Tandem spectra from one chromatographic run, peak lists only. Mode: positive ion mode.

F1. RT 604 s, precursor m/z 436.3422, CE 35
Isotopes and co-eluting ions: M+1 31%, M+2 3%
(390.932, 100)
(148.998, 3)
(417.706, 2)

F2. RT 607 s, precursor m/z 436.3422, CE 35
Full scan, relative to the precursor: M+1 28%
(391.062, 100)
(390.091, 3)
(419.219, 2)
(149.070, 2)
(418.220, 1)
(279.145, 1)

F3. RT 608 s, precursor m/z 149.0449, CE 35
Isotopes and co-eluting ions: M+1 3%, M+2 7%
(133.124, 100)
(121.014, 9)
(107.088, 6)
(131.038, 5)
(93.125, 3)

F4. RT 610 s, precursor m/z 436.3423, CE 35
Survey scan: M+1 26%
(391.005, 100)
(278.909, 2)
(418.173, 2)
(374.754, 2)
(417.272, 1)
(377.893, 1)
(149.196, 1)

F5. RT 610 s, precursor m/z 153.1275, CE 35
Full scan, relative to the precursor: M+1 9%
(135.051, 100)
(109.061, 50)
(95.133, 36)
(107.049, 10)
(125.063, 9)
(111.004, 6)
(97.107, 4)
(112.111, 3)
(126.021, 3)
(81.082, 2)
(110.084, 2)
(137.122, 1)
(140.856, 1)

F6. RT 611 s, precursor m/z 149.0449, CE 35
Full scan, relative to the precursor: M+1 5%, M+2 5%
(133.081, 100)
(120.997, 7)
(131.106, 4)
(107.142, 4)
(93.131, 4)

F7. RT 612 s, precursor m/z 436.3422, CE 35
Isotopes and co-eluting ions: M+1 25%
(391.097, 100)
(149.165, 2)
(417.458, 2)
(278.923, 2)
(394.833, 1)
(394.014, 1)

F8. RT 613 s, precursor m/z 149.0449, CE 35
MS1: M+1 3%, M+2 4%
(132.994, 100)
(121.084, 6)
(131.060, 5)
(107.139, 4)
(93.087, 2)

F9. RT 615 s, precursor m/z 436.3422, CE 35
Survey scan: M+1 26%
(391.141, 100)
(279.075, 3)
(417.703, 3)
(395.339, 2)

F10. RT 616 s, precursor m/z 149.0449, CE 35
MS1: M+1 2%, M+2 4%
(132.989, 100)
(121.026, 6)
(107.137, 3)
(130.996, 3)
(140.093, 1)

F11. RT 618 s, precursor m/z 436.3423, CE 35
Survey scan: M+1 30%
(391.111, 100)
(390.356, 10)
(417.918, 3)
(394.957, 1)
(418.883, 1)
(408.835, 1)

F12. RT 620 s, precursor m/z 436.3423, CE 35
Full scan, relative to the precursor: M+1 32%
(391.066, 100)
(390.419, 21)
(413.063, 1)
(395.025, 1)

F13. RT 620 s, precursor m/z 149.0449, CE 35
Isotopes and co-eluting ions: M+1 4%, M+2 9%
(133.082, 100)
(121.156, 8)
(107.090, 5)
(131.091, 5)
(93.112, 2)
(149.043, 1)
(81.112, 1)

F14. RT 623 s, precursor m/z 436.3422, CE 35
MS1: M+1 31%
(390.965, 100)
(149.084, 3)
(418.184, 1)
(395.016, 1)

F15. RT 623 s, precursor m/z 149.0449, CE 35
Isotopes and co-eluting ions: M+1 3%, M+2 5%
(132.998, 100)
(121.119, 8)
(131.030, 5)
(107.080, 5)
(93.123, 4)
(140.091, 2)

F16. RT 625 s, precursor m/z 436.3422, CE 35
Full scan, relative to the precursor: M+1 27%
(390.953, 100)
(417.870, 3)
(395.815, 2)
(418.949, 1)
(391.654, 1)
(260.742, 1)
(260.014, 1)

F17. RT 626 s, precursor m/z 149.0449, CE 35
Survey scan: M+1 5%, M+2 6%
(132.999, 100)
(121.106, 7)
(107.041, 6)
(93.092, 4)
(131.075, 4)
(131.952, 1)

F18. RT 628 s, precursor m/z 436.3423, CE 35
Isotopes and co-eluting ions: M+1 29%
(390.952, 100)
(390.331, 13)
(417.702, 3)
(395.156, 2)
(149.141, 2)

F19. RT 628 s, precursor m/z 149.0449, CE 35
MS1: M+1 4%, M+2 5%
(133.013, 100)
(93.059, 4)
(131.098, 3)
(140.139, 1)

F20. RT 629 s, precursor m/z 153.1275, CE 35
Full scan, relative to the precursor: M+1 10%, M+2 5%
(135.107, 100)
(125.082, 12)
(93.045, 11)
(111.091, 10)
(107.117, 9)
(112.109, 9)
(97.070, 7)
(126.069, 5)
(83.025, 2)
(130.075, 2)
(143.975, 2)
(127.065, 2)
(123.833, 2)
(90.995, 1)

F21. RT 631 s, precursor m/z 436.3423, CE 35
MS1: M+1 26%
(391.169, 100)
(417.821, 2)
(149.113, 2)
(395.416, 1)

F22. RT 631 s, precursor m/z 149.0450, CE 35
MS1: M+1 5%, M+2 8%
(133.060, 100)
(121.133, 9)
(107.032, 5)
(131.041, 4)

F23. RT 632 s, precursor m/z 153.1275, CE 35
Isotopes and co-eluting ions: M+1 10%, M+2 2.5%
(135.047, 100)
(109.131, 55)
(95.070, 37)
(93.087, 13)
(107.147, 10)
(125.128, 9)
(112.088, 6)
(81.084, 3)
(125.989, 2)
(144.034, 2)
(137.063, 2)
(123.992, 1)
(71.037, 1)
(83.014, 1)
(69.082, 1)

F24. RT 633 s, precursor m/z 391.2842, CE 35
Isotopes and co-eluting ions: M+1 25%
(149.087, 100)
(278.947, 37)
(166.954, 23)
(150.150, 3)
(349.956, 2)
(280.003, 2)
(327.963, 1)
(300.000, 1)
(372.979, 1)
(298.956, 1)
(346.224, 1)

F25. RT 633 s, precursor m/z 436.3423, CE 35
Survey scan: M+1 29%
(391.123, 100)
(390.482, 25)

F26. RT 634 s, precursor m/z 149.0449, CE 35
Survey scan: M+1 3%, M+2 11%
(132.976, 100)
(131.155, 5)
(93.044, 4)
(105.056, 1)

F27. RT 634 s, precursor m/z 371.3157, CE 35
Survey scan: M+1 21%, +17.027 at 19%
(259.012, 100)
(129.054, 72)
(355.116, 65)
(147.026, 59)
(240.809, 45)
(111.096, 15)
(352.980, 13)
(330.830, 7)
(329.968, 6)
(341.290, 4)
(326.115, 4)
(311.084, 3)
(354.109, 3)
(308.310, 3)
(244.967, 3)
(329.217, 3)
(327.097, 2)
(253.113, 2)

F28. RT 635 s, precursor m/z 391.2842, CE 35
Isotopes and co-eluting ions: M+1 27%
(149.066, 100)
(278.954, 37)
(166.971, 26)
(259.983, 7)
(150.054, 5)
(345.161, 5)
(279.918, 3)
(345.802, 3)
(373.128, 3)
(328.027, 2)
(349.951, 2)
(168.190, 2)
(351.003, 1)
(327.390, 1)
(344.208, 1)
(371.900, 1)

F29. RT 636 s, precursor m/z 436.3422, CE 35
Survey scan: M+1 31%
(390.916, 100)
(418.370, 2)
(424.939, 1)
(375.075, 1)
(372.713, 1)
(399.475, 1)
(417.682, 1)

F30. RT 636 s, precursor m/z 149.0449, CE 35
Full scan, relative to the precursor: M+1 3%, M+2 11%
(132.974, 100)
(120.986, 7)
(131.078, 4)
(93.071, 3)

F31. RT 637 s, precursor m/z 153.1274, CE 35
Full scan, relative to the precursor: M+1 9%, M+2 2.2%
(135.164, 100)
(109.090, 58)
(95.032, 38)
(125.162, 13)
(110.994, 9)
(112.052, 7)
(126.091, 3)
(81.008, 3)
(90.888, 2)
(110.028, 2)
(57.070, 2)
(143.874, 1)
(136.967, 1)

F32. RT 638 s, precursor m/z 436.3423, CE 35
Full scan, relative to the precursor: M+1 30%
(391.033, 100)
(390.282, 19)
(418.354, 3)
(149.084, 2)
(413.354, 1)
(305.282, 1)
(259.308, 1)

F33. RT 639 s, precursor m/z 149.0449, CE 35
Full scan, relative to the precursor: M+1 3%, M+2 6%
(132.984, 100)
(121.061, 8)
(131.093, 4)
(93.060, 3)

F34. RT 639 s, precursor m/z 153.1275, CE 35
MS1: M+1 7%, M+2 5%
(135.069, 100)
(109.040, 56)
(107.114, 13)
(125.154, 13)
(93.071, 9)
(112.134, 5)
(97.123, 5)
(126.035, 5)
(81.038, 5)
(136.979, 3)
(56.967, 2)
(126.960, 1)

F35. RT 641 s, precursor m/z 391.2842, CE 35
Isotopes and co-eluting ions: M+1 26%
(149.024, 100)
(279.006, 35)
(167.118, 24)
(345.063, 5)
(150.092, 4)
(259.020, 4)
(328.056, 4)
(279.962, 3)
(259.950, 2)
(372.987, 2)
(371.996, 2)
(343.975, 2)
(347.142, 2)
(345.890, 2)
(373.805, 1)
(349.981, 1)
(349.183, 1)

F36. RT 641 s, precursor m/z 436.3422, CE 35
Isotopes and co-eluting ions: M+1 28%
(391.191, 100)
(148.940, 2)
(417.664, 2)
(394.888, 2)
(419.285, 1)

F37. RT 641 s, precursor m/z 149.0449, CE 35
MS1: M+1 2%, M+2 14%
(133.004, 100)
(121.046, 10)
(107.064, 5)
(131.074, 4)
(93.121, 4)
(140.033, 1)
(118.964, 1)

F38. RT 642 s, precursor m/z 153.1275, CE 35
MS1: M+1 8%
(135.123, 100)
(109.020, 50)
(93.122, 11)
(107.134, 10)
(125.036, 10)
(97.082, 7)
(126.096, 4)
(112.007, 4)
(129.910, 2)
(137.049, 2)
(57.010, 2)
(81.114, 2)
(91.044, 1)
(71.034, 1)

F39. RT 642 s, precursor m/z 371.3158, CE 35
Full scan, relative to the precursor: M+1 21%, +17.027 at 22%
(259.007, 100)
(355.061, 51)
(147.065, 42)
(240.772, 37)
(129.045, 34)
(325.017, 10)
(111.121, 8)
(329.877, 8)
(326.217, 4)
(331.253, 3)
(279.069, 3)
(353.017, 3)
(290.841, 3)
(352.338, 2)
(286.857, 2)
(362.655, 2)
(311.045, 2)
(328.997, 2)

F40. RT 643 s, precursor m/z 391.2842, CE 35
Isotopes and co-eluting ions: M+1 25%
(149.070, 100)
(278.935, 42)
(167.025, 20)
(345.226, 5)
(327.826, 4)
(150.142, 4)
(280.096, 4)
(371.967, 2)
(299.194, 2)
(343.837, 2)
(297.978, 1)
(372.756, 1)
(349.924, 1)
(346.369, 1)

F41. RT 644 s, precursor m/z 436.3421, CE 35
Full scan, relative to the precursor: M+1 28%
(390.943, 100)
(417.946, 2)
(413.674, 1)
(419.053, 1)
(149.086, 1)

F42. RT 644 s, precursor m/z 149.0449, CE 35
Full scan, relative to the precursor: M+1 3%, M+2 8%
(133.019, 100)
(120.982, 8)
(93.041, 5)
(131.006, 5)
(107.105, 4)

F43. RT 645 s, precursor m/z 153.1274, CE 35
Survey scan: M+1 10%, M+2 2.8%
(135.047, 100)
(109.050, 50)
(95.031, 36)
(125.005, 13)
(93.122, 11)
(107.121, 9)
(111.082, 7)
(126.075, 7)
(112.104, 7)
(81.061, 4)
(57.075, 1)

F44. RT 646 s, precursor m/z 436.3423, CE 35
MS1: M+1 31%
(391.145, 100)
(418.699, 1)
(417.317, 1)
(149.143, 1)

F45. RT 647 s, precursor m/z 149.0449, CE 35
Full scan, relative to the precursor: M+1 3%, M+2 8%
(133.003, 100)
(131.072, 5)
(93.080, 3)

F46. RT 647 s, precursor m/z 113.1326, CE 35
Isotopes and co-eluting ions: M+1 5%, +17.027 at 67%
(95.090, 100)
(91.885, 74)
(101.047, 58)
(71.026, 12)
(69.050, 5)
(67.089, 3)
(110.070, 3)
(96.067, 2)
(71.918, 2)
(101.859, 1)
(87.935, 1)

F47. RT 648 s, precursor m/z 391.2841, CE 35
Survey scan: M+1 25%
(149.042, 100)
(278.925, 38)
(167.079, 23)
(260.736, 15)
(260.128, 4)
(150.129, 4)
(345.836, 3)
(345.166, 3)
(328.118, 3)
(280.029, 2)
(372.919, 2)
(299.726, 2)
(343.917, 2)
(278.325, 2)
(349.884, 2)
(347.095, 2)
(327.295, 2)
(372.011, 1)

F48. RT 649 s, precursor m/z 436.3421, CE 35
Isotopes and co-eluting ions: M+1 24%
(391.130, 100)
(417.855, 2)
(279.231, 1)
(148.979, 1)

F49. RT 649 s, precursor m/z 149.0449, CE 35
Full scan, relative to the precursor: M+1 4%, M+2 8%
(132.999, 100)
(121.086, 7)
(107.096, 6)
(93.027, 3)
(131.124, 3)
(132.011, 2)

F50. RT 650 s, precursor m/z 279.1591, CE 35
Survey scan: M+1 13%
(204.935, 100)
(238.054, 33)
(149.039, 26)
(261.089, 12)
(201.163, 12)
(167.064, 9)
(233.128, 5)
(221.072, 4)
(235.133, 4)
(192.818, 3)
(219.132, 3)
(251.005, 3)
(243.302, 3)
(269.991, 2)
(195.110, 2)
(223.154, 2)
(207.222, 1)
(260.276, 1)

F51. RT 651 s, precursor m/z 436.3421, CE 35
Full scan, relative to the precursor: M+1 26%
(391.109, 100)
(390.457, 23)
(413.369, 3)
(279.244, 2)
(395.035, 1)
(374.945, 1)

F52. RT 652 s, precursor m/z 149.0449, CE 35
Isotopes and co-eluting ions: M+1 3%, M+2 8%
(133.028, 100)
(121.059, 7)
(93.107, 5)
(107.069, 5)
(130.962, 4)
(139.826, 2)
(140.879, 1)
(80.971, 1)

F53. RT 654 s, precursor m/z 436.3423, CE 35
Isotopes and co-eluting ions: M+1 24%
(390.968, 100)
(149.142, 3)
(418.081, 2)

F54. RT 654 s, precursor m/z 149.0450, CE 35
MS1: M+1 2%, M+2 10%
(133.054, 100)
(121.136, 8)
(107.115, 6)
(131.099, 4)
(93.111, 3)
(81.048, 1)

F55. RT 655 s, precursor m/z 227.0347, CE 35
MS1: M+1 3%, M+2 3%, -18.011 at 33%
(209.130, 100)
(169.162, 28)
(211.223, 16)
(154.976, 13)
(186.067, 12)
(181.130, 12)
(191.153, 10)
(213.260, 6)
(195.061, 5)
(166.980, 5)
(81.057, 4)
(95.133, 4)
(144.120, 4)
(153.064, 4)
(182.952, 3)
(215.001, 3)
(149.127, 3)
(109.140, 3)

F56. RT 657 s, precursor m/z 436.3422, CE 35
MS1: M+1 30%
(390.965, 100)
(418.049, 2)
(149.133, 2)
(418.977, 1)
(260.083, 1)
(374.187, 1)

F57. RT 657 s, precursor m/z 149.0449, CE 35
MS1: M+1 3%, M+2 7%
(133.075, 100)
(121.163, 6)
(107.026, 5)
(131.085, 4)
(93.126, 3)
(140.082, 1)
(80.996, 1)

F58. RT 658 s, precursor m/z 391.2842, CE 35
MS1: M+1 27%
(149.037, 100)
(280.056, 38)
(150.166, 35)
(279.176, 30)
(167.094, 23)
(261.714, 12)
(375.072, 12)
(364.719, 9)
(347.073, 8)
(346.226, 5)
(168.080, 5)
(383.732, 3)
(311.344, 3)
(373.709, 3)
(350.907, 2)
(252.229, 2)
(358.141, 2)
(328.960, 1)

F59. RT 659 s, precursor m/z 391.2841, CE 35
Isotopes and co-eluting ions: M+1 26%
(149.045, 100)
(278.933, 35)
(167.098, 25)
(279.952, 4)
(344.975, 4)
(345.767, 4)
(327.958, 4)
(150.053, 3)
(349.889, 1)
(168.154, 1)
(343.951, 1)
(298.357, 1)
(327.357, 1)
(348.934, 1)
(369.911, 1)
(346.965, 1)
(372.772, 1)

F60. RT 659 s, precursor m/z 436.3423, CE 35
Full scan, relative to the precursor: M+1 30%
(390.998, 100)
(389.912, 4)
(417.858, 4)
(149.114, 1)
(283.206, 1)

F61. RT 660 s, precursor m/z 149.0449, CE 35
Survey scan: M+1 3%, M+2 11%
(133.008, 100)
(121.054, 8)
(131.067, 3)
(93.078, 3)
(128.113, 1)

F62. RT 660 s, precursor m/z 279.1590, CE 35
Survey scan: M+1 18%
(204.908, 100)
(237.885, 50)
(149.075, 32)
(261.024, 17)
(166.984, 14)
(201.095, 14)
(221.137, 7)
(235.154, 6)
(233.025, 6)
(203.213, 5)
(251.121, 4)
(192.981, 4)
(263.146, 4)
(101.133, 3)
(209.176, 2)
(202.130, 2)
(264.153, 2)
(181.131, 2)

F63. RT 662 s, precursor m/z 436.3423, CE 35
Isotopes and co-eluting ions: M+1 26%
(391.033, 100)
(390.001, 7)
(419.302, 2)
(260.900, 1)
(396.032, 1)

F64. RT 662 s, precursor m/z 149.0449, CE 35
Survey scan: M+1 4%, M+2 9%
(133.088, 100)
(121.127, 9)
(131.052, 6)
(93.105, 4)
(139.929, 2)
(127.934, 1)
(80.984, 1)
(134.833, 1)
(103.036, 1)

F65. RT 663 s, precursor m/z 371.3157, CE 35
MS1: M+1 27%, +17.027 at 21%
(259.106, 100)
(147.061, 64)
(129.097, 48)
(355.139, 48)
(241.032, 25)
(111.000, 10)
(324.927, 8)
(326.324, 5)
(352.991, 3)
(356.855, 3)
(311.139, 3)
(330.889, 3)
(329.374, 3)
(299.213, 2)
(330.169, 2)
(312.308, 2)
(336.066, 2)
(213.239, 2)

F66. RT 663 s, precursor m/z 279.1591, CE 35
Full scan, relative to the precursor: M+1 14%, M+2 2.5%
(204.865, 100)
(238.063, 33)
(149.196, 28)
(201.063, 17)
(261.015, 16)
(166.953, 10)
(207.100, 4)
(234.892, 3)
(193.090, 3)
(233.041, 3)
(221.140, 3)
(243.095, 3)
(263.243, 2)
(202.781, 2)
(252.858, 2)
(258.801, 1)
(240.973, 1)
(177.141, 1)

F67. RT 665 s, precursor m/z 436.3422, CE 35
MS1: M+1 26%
(390.936, 100)
(279.134, 2)
(413.231, 2)
(149.045, 1)
(286.068, 1)

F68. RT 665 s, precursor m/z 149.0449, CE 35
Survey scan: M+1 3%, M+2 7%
(132.980, 100)
(121.055, 7)
(107.102, 4)
(93.061, 4)
(131.097, 2)
(81.058, 2)
(105.013, 1)

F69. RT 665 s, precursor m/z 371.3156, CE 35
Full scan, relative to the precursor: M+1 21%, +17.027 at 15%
(259.053, 100)
(129.110, 67)
(147.062, 66)
(355.039, 56)
(111.074, 16)
(352.950, 15)
(325.083, 14)
(241.261, 14)
(311.206, 8)
(336.305, 5)
(362.338, 4)
(330.188, 4)
(326.291, 3)
(334.901, 3)
(329.039, 3)
(312.263, 2)
(205.210, 1)
(344.196, 1)

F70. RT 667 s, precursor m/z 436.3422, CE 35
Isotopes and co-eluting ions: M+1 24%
(390.984, 100)
(279.055, 1)
(395.227, 1)
(149.061, 1)

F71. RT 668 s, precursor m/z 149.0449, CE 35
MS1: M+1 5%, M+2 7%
(133.020, 100)
(121.111, 10)
(131.141, 5)
(93.028, 3)

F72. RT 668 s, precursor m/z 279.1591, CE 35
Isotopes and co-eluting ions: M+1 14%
(204.979, 100)
(237.811, 49)
(149.134, 29)
(260.975, 23)
(201.177, 15)
(167.111, 15)
(221.204, 4)
(235.083, 3)
(255.741, 3)
(233.242, 3)
(262.961, 3)
(243.028, 2)
(253.083, 2)
(223.031, 2)
(275.162, 2)
(209.151, 1)
(162.925, 1)
(193.035, 1)

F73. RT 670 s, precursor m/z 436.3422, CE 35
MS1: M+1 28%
(391.074, 100)
(390.410, 20)
(259.275, 2)
(372.799, 2)
(417.729, 2)
(149.123, 2)
(394.985, 1)
(419.214, 1)
(375.929, 1)

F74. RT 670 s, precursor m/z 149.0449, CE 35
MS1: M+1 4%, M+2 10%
(133.031, 100)
(121.114, 8)
(131.006, 5)
(107.132, 3)
(81.026, 2)

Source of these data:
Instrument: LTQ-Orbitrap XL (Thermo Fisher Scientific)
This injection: a blank or control run
Project: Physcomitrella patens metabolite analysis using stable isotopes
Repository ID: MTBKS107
